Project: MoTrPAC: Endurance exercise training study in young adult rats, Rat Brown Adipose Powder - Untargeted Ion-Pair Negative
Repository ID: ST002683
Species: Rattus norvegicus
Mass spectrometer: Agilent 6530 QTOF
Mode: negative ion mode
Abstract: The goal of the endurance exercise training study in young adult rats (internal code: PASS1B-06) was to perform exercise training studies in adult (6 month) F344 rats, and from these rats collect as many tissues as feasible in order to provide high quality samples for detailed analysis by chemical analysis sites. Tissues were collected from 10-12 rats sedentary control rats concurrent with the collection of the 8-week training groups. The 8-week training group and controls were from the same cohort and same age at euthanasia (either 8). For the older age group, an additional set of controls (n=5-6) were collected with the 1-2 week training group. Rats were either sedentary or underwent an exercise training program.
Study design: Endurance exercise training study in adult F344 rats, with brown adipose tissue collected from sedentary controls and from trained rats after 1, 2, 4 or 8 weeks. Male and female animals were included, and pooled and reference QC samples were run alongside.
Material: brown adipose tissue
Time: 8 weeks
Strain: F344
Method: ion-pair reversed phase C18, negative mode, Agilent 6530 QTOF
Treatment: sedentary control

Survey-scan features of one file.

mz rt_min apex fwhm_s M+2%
791.088 8.58 7.7e3 10 -
717.106 8.58 7.1e3 11 -
96.970 8.58 4.7e3 9 -
443.986 8.58 4.5e3 8 -
1073.157 8.58 4.4e3 10 -
1096.104 8.58 4.3e3 9 -
500.086 8.58 2.9e3 9 -
900.125 8.58 2.6e3 9 -
672.125 8.58 2.5e3 6 -
606.086 8.58 2.4e3 10 -
794.060 8.60 8.3e3 11 -
722.195 8.60 6.8e3 5 -
510.062 8.60 6.5e3 13 -
450.041 8.60 5.4e3 14 -
507.020 8.60 4.4e3 12 -
737.083 8.60 3.6e3 12 -
815.028 8.60 3.1e3 8 -
433.038 8.60 3.0e3 14 -
1098.101 8.60 2.5e3 9 -
513.037 8.61 5.9e3 14 -
1163.106 8.61 4.9e3 7 -
526.028 8.61 4.5e3 8 -
813.074 8.61 4.4e3 12 -
1169.125 8.61 4.4e3 7 -
1100.118 8.61 4.4e3 11 24
255.088 8.61 2.4e3 8 -
800.079 8.63 1.2e4 10 10
438.127 8.63 1.0e4 5 -
709.119 8.63 5.8e3 15 -
509.995 8.63 4.4e3 19 -
375.132 8.63 2.9e3 6 -
529.004 8.63 2.8e3 14 -
1185.092 8.63 2.4e3 6 -
516.012 8.65 9.5e3 16 -
885.057 8.65 4.4e3 8 -
816.049 8.65 3.8e3 13 -
362.051 8.65 3.8e3 25 -
546.065 8.65 3.5e3 5 -
879.040 8.65 2.5e3 12 -
116.929 8.65 2.4e3 15 -
